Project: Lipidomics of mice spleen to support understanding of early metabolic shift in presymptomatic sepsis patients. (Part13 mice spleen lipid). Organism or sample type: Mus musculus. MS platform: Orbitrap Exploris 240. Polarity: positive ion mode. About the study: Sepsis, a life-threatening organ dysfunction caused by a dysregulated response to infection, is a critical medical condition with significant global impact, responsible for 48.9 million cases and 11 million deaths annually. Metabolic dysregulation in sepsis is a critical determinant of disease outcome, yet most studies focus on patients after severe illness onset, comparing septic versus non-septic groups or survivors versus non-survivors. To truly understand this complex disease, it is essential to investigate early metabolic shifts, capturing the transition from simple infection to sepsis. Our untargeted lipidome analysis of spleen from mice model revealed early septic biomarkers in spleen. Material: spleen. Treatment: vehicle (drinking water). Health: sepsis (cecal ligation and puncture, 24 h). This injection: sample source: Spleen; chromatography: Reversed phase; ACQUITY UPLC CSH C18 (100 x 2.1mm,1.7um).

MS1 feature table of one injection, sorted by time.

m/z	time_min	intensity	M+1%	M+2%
1042.330	10.99	2.8e5	-	-
1162.230	10.99	2.7e5	74	-
834.599	11.01	3.1e5	57	-
794.607	11.02	9.7e5	51	-
879.246	11.02	8.3e5	-	-
1104.171	11.02	4.7e5	-	-
371.240	11.02	3.3e5	22	-
1161.232	11.02	3.0e5	-	-
774.541	11.03	5.5e5	52	-
771.572	11.03	3.4e5	37	-
878.245	11.04	9.0e5	-	-
880.244	11.05	6.4e5	54	26
798.541	11.06	3.8e5	-	-
768.589	11.13	1.0e6	44	-
774.253	11.14	9.5e5	73	49
968.205	11.16	1.8e6	88	80
1024.268	11.16	3.3e5	85	62
1075.233	11.17	8.3e5	-	-
996.237	11.17	3.5e5	84	-
782.569	11.19	2.7e5	-	-
1086.249	11.20	5.1e5	95	93
1100.266	11.21	1.7e6	108	101
1072.235	11.21	1.4e6	105	90
1076.232	11.21	4.8e5	46	-
840.638	11.25	2.8e5	-	-
824.616	11.27	1.1e6	52	16
800.617	11.27	3.9e5	-	-
1149.308	11.27	3.1e5	100	67
838.632	11.30	1.5e6	60	-
1148.307	11.30	2.7e5	-	-
852.250	11.36	3.6e5	60	-
778.573	11.37	1.7e6	51	-
1223.325	11.37	2.8e5	98	66
862.251	11.39	2.0e6	69	64
866.249	11.39	3.8e5	37	-
850.251	11.40	5.5e5	75	-
817.193	11.42	9.5e5	79	75
282.905	11.42	3.1e5	-	-
855.149	11.44	1.4e6	82	75
865.250	11.44	6.8e5	-	-
876.267	11.44	4.2e5	-	-
288.922	11.44	2.8e5	-	-
877.268	11.45	4.0e5	73	40
712.289	11.46	2.9e6	69	47
820.193	11.47	3.2e5	57	-
1058.256	11.53	5.7e5	90	95
772.621	11.55	2.0e6	50	12
754.575	11.58	9.4e5	52	12
797.625	11.59	2.2e6	27	-
864.648	11.61	3.3e5	-	-
984.237	11.62	1.7e6	96	89
774.253	11.66	7.4e5	74	56
822.637	11.66	6.5e5	-	-
823.641	11.70	3.6e5	25	-
1100.266	11.72	1.3e6	93	97
708.512	11.73	1.0e6	49	15
801.620	11.73	4.0e5	32	-
762.601	11.73	4.0e5	-	-
702.544	11.74	2.0e6	42	10
663.454	11.74	1.8e6	43	11
723.532	11.74	3.4e5	-	-
800.616	11.76	8.0e5	-	-
722.529	11.77	5.5e5	-	-
1086.249	11.77	3.5e5	101	106
794.569	11.80	1.6e6	52	15
1072.235	11.82	9.0e5	98	90
770.570	11.83	2.1e6	46	13
780.590	11.83	5.5e5	55	12
1134.253	11.92	4.4e5	112	-
754.566	11.96	1.9e6	-	-
774.540	11.96	1.0e6	51	13
796.524	11.96	3.1e5	48	-
1190.316	11.97	4.0e5	104	106
1132.329	11.97	3.3e5	97	-
790.508	11.97	3.2e5	48	-
755.569	11.99	3.6e5	19	-
812.617	12.01	2.7e5	59	-
1076.273	12.02	3.0e5	95	98
773.625	12.05	9.9e5	-	-
788.269	12.06	1.0e6	74	60
864.648	12.06	3.6e5	55	-
786.656	12.07	5.3e5	-	-
759.638	12.09	2.6e6	48	15
772.621	12.09	2.1e6	-	-
779.578	12.09	1.0e6	-	-
785.653	12.10	1.0e6	-	-
1040.298	12.10	9.9e5	96	96
774.629	12.10	3.4e5	22	-
782.569	12.12	4.9e5	56	-
704.559	12.12	4.1e5	42	-
991.183	12.12	4.1e5	-	-
778.575	12.13	2.2e6	-	-
1026.282	12.13	1.1e6	86	86
1005.167	12.13	9.0e5	94	94
728.560	12.13	4.7e5	-	-
990.189	12.13	2.7e5	-	-
949.200	12.14	2.8e5	-	-
936.270	12.15	4.2e5	-	-
937.270	12.15	4.1e5	76	49
848.653	12.15	3.4e5	-	-
992.186	12.16	2.8e5	-	-
908.239	12.19	3.1e6	89	79
784.582	12.19	5.3e5	44	-
964.302	12.21	3.2e5	77	87
1072.234	12.22	9.8e5	100	91
1086.248	12.24	3.9e5	82	95
1010.166	12.24	2.7e5	73	49
1100.266	12.25	1.5e6	100	96
740.266	12.29	1.4e6	68	46
744.261	12.29	2.7e5	-	-
610.221	12.30	1.8e6	64	39
1134.254	12.30	1.1e6	100	105
1190.316	12.30	5.2e5	108	-
1164.284	12.30	4.0e5	64	41
1162.285	12.30	3.6e5	94	-
1193.315	12.35	4.1e5	56	32
837.256	12.40	2.9e5	-	-
834.259	12.42	7.9e5	78	70
1010.325	12.48	3.4e5	-	-
1012.326	12.51	3.0e5	-	-
1011.327	12.51	2.9e5	-	-
668.263	12.52	2.0e6	65	41
938.284	12.52	6.3e5	93	83
1103.265	12.53	8.1e5	-	-
728.559	12.54	1.4e6	49	21
1072.235	12.54	7.1e5	96	-
816.215	12.54	6.9e5	-	-
919.309	12.54	5.3e5	-	-
1075.234	12.54	4.7e5	49	-
814.679	12.54	4.2e5	-	-
754.575	12.56	1.9e6	45	15
934.340	12.56	1.2e6	76	77
299.062	12.56	5.4e5	23	15
634.541	12.57	6.4e5	-	-
268.978	12.57	3.2e5	-	-
948.361	12.58	2.6e6	92	80
1100.266	12.58	1.5e6	98	93
933.324	12.58	8.6e5	-	-
1048.201	12.58	7.2e5	41	-
833.652	12.58	6.4e5	45	-
810.599	12.58	6.2e5	39	-
1074.233	12.58	6.0e5	-	-
894.413	12.58	5.3e5	-	-
894.205	12.58	5.1e5	-	-
1088.251	12.58	4.8e5	35	-
1104.263	12.58	4.8e5	59	29
817.213	12.58	4.2e5	47	-
915.229	12.58	3.5e5	66	-
359.028	12.58	3.3e5	-	-
202.078	12.59	1.7e6	13	-
815.213	12.59	7.9e5	-	-
203.086	12.59	4.0e5	-	-
639.496	12.59	3.9e5	-	-
655.470	12.59	3.3e5	-	-
1086.248	12.59	3.3e5	-	-
355.070	12.60	6.5e5	-	-
785.653	12.62	8.7e5	54	13
914.231	12.62	5.8e5	-	-
1087.250	12.62	3.5e5	-	-
776.232	12.66	2.8e5	-	-
964.301	12.67	1.6e6	91	78
780.591	12.72	4.6e5	55	-
1010.253	12.77	3.6e5	-	-
989.184	12.79	3.5e5	-	-
1006.167	12.80	1.1e6	-	-
991.183	12.80	6.1e5	66	-
990.188	12.80	4.9e5	-	-
818.279	12.81	1.9e6	78	62
1030.282	12.81	5.4e5	50	-
990.238	12.82	8.0e5	25	-
741.195	12.83	2.0e6	73	54
718.295	12.83	4.8e5	38	-
818.565	12.83	4.4e5	-	-
660.552	12.89	3.2e5	49	-
668.263	12.96	3.5e5	54	26
588.533	12.97	2.7e5	-	-
566.551	12.98	6.2e5	46	9
548.540	12.98	3.8e5	45	-
865.651	13.01	5.8e5	-	-
838.633	13.03	1.2e6	56	-
1011.326	13.05	3.0e5	79	45
1026.283	13.06	2.7e6	92	89
991.186	13.06	1.5e6	67	39
990.191	13.06	1.4e6	-	-
989.187	13.06	1.2e6	-	-
864.648	13.06	1.1e6	-	-
967.211	13.06	9.4e5	-	-
1011.251	13.06	3.7e5	-	-
1005.166	13.07	2.1e6	89	87
969.209	13.07	1.2e6	-	-
730.575	13.07	5.5e5	-	-
971.207	13.07	4.8e5	55	24
877.160	13.07	3.8e5	-	-
1010.325	13.07	2.8e5	-	-
814.632	13.08	3.4e6	52	15
878.160	13.08	3.5e5	-	-
879.160	13.08	3.1e5	47	35
1148.313	13.08	2.9e5	88	79
1072.235	13.09	1.3e6	104	94
1049.210	13.09	8.1e5	31	-
720.554	13.09	3.9e5	46	-
1051.154	13.09	3.8e5	67	41
1089.249	13.09	3.6e5	59	-
1067.133	13.09	3.5e5	62	-
798.638	13.09	3.0e5	-	-
1065.133	13.09	3.0e5	95	-
908.239	13.10	3.1e6	82	75
1118.223	13.10	4.8e5	105	-
731.578	13.10	3.0e5	-	-
836.617	13.11	3.2e5	47	-
1139.256	13.12	5.0e5	-	-
570.458	13.12	3.4e5	-	-
1121.223	13.12	3.0e5	-	-
763.562	13.12	3.0e5	-	-
615.496	13.14	1.3e6	37	-
1254.187	13.14	7.1e5	100	-
631.470	13.14	6.8e5	-	-
1176.294	13.14	4.5e5	85	-
952.262	13.14	4.2e5	-	-
1002.288	13.14	3.5e5	-	-
823.268	13.14	2.9e5	-	-
968.311	13.14	2.9e5	-	-
802.285	13.15	2.2e6	67	62
651.145	13.15	2.0e6	66	50
610.541	13.15	1.8e6	40	-
708.512	13.15	1.5e6	-	-
795.183	13.15	1.1e6	72	77
835.259	13.15	1.1e6	-	-
1163.288	13.15	9.4e5	82	-
836.257	13.15	9.4e5	-	-
1257.187	13.15	9.2e5	-	-
1312.249	13.15	8.9e5	-	-
1162.291	13.15	7.3e5	-	-
800.271	13.15	7.0e5	-	-
870.310	13.15	3.9e5	85	-
766.573	13.15	3.1e5	-	-
484.384	13.15	2.7e5	-	-
824.652	13.17	2.4e6	38	-
778.576	13.17	1.8e6	66	16
722.528	13.17	8.8e5	-	-
1057.287	13.18	2.0e6	-	-
770.564	13.18	9.0e5	-	-
429.088	13.19	1.9e6	-	-
308.026	13.19	1.9e6	-	-
268.081	13.19	1.8e6	-	-
225.043	13.19	1.7e6	-	-
832.610	13.19	1.4e6	-	-
268.581	13.19	1.4e6	-	-
445.120	13.19	1.2e6	-	-
841.652	13.19	1.1e6	-	-
1073.113	13.20	3.2e6	-	-
285.009	13.20	2.7e6	-	-
1098.322	13.20	2.1e6	-	-
810.597	13.20	1.6e6	-	-
268.331	13.20	1.5e6	-	-
1087.323	13.20	1.4e6	108	-
754.572	13.20	1.2e6	-	-
1139.247	13.20	1.1e6	-	-
268.830	13.20	1.1e6	-	-
743.546	13.20	1.1e6	-	-
818.227	13.20	9.1e5	-	-
556.441	13.20	6.7e5	-	-
371.101	13.21	2.5e6	-	-
818.099	13.21	2.2e6	-	-
1191.317	13.21	2.0e6	82	-
799.712	13.21	1.3e6	-	-
767.316	13.21	1.3e6	-	-
805.590	13.21	1.2e6	-	-
890.661	13.21	1.2e6	-	-
341.018	13.21	1.0e6	-	-
751.556	13.21	1.0e6	-	-
756.633	13.21	8.9e5	-	-
772.569	13.21	8.7e5	-	-
840.649	13.22	2.3e6	-	-
801.586	13.22	2.2e6	-	-
768.552	13.22	1.7e6	-	-
596.599	13.22	1.5e6	-	-
990.188	13.22	1.3e6	99	-
839.616	13.22	1.2e6	-	-
636.556	13.23	3.5e6	49	-
876.304	13.23	2.6e6	74	48
641.512	13.23	2.2e6	55	-
1005.167	13.23	1.4e6	-	-
838.614	13.23	1.2e6	-	-
794.083	13.23	1.0e6	-	-
879.157	13.23	9.4e5	-	-
858.129	13.23	6.4e5	-	-
1058.255	13.24	3.5e6	-	-
657.486	13.24	1.3e6	-	-
808.595	13.24	1.2e6	-	-
774.567	13.24	7.7e5	-	-
805.216	13.24	7.6e5	-	-
755.221	13.24	6.0e5	-	-
992.736	13.24	5.7e5	-	-
762.894	13.24	4.8e5	-	-
792.584	13.25	9.1e5	-	-
816.099	13.25	8.6e5	-	-
1337.866	13.25	7.2e5	67	-
859.630	13.25	6.7e5	-	-
856.128	13.25	4.9e5	-	-
834.258	13.27	1.8e6	83	69
766.571	13.27	1.2e6	-	-
756.561	13.27	9.9e5	-	-
618.582	13.27	8.7e5	-	-
796.087	13.27	8.2e5	-	-
1161.233	13.27	7.7e5	82	-
810.471	13.27	7.4e5	-	-
788.913	13.27	7.2e5	-	-
836.364	13.27	5.7e5	-	-
812.722	13.27	5.5e5	-	-
640.563	13.27	5.4e5	-	-
743.659	13.27	3.8e5	-	-
799.669	13.28	1.9e6	56	-
779.243	13.28	8.8e5	-	-
785.581	13.28	8.7e5	-	-
828.734	13.28	7.0e5	-	-
828.984	13.28	6.7e5	-	-
803.215	13.28	6.6e5	-	-
794.582	13.28	5.6e5	-	-
754.779	13.28	5.4e5	-	-
780.797	13.28	4.8e5	-	-
772.788	13.28	4.6e5	-	-
798.089	13.28	4.1e5	-	-
780.591	13.29	1.7e6	-	-
821.605	13.29	1.0e6	-	-
753.559	13.29	6.8e5	-	-
696.650	13.29	6.5e5	-	-
834.116	13.29	6.0e5	-	-
772.681	13.29	5.9e5	-	-
776.016	13.29	5.7e5	-	-
1017.265	13.29	5.6e5	-	-
787.246	13.29	5.5e5	71	-
785.799	13.29	5.4e5	-	-
797.714	13.29	5.1e5	-	-
1154.851	13.29	4.8e5	-	-
808.846	13.29	4.0e5	-	-
852.371	13.29	3.3e5	-	-
1296.343	13.30	1.7e6	100	-
773.654	13.30	1.5e6	45	-
796.585	13.30	1.3e6	60	-
822.601	13.30	1.2e6	79	-
764.570	13.30	1.2e6	-	-
819.603	13.30	1.0e6	-	-
830.731	13.30	9.5e5	-	-
777.574	13.30	9.2e5	-	-
782.572	13.30	8.2e5	-	-
845.121	13.30	7.3e5	-	-
927.689	13.30	7.2e5	-	-
810.720	13.30	7.0e5	-	-
848.621	13.30	6.8e5	-	-
821.479	13.30	6.7e5	-	-
830.608	13.30	6.6e5	-	-
812.348	13.30	6.5e5	-	-
792.462	13.30	6.5e5	-	-
819.853	13.30	6.4e5	-	-
797.838	13.30	6.2e5	-	-
787.080	13.30	5.3e5	74	-
764.454	13.30	5.3e5	-	-
894.660	13.30	4.2e5	-	-
790.583	13.31	1.1e6	-	-
776.617	13.31	1.1e6	47	-
1222.326	13.31	9.4e5	116	-
790.463	13.31	9.1e5	-	-
793.583	13.31	8.4e5	-	-
389.397	13.31	8.3e5	-	-
832.487	13.31	7.7e5	-	-
817.603	13.31	7.4e5	-	-
764.674	13.31	6.5e5	-	-
785.915	13.31	6.0e5	-	-
771.123	13.31	5.9e5	-	-
776.077	13.31	5.7e5	-	-
784.021	13.31	5.6e5	-	-
812.222	13.31	5.1e5	-	-
814.599	13.31	5.1e5	-	-
775.792	13.31	5.0e5	-	-
787.360	13.31	4.9e5	-	-
854.129	13.31	4.3e5	-	-
832.237	13.31	4.2e5	-	-
808.666	13.32	3.2e6	58	-
830.650	13.32	2.9e6	51	-
806.599	13.32	1.3e6	-	-
772.583	13.32	1.3e6	-	-
846.624	13.32	1.2e6	-	-
723.532	13.32	1.1e6	-	-
769.566	13.32	8.7e5	-	-
819.481	13.32	7.8e5	-	-
758.114	13.32	7.4e5	-	-
839.868	13.32	7.1e5	-	-
756.337	13.32	6.8e5	-	-
818.044	13.32	6.6e5	-	-
806.708	13.32	6.3e5	-	-
777.462	13.32	5.9e5	-	-
785.464	13.32	5.6e5	-	-
758.560	13.32	5.1e5	-	-
826.857	13.32	5.0e5	-	-
843.497	13.32	5.0e5	-	-
965.712	13.32	5.0e5	-	-
799.462	13.32	4.9e5	-	-
795.841	13.32	4.8e5	-	-
852.627	13.32	4.7e5	-	-
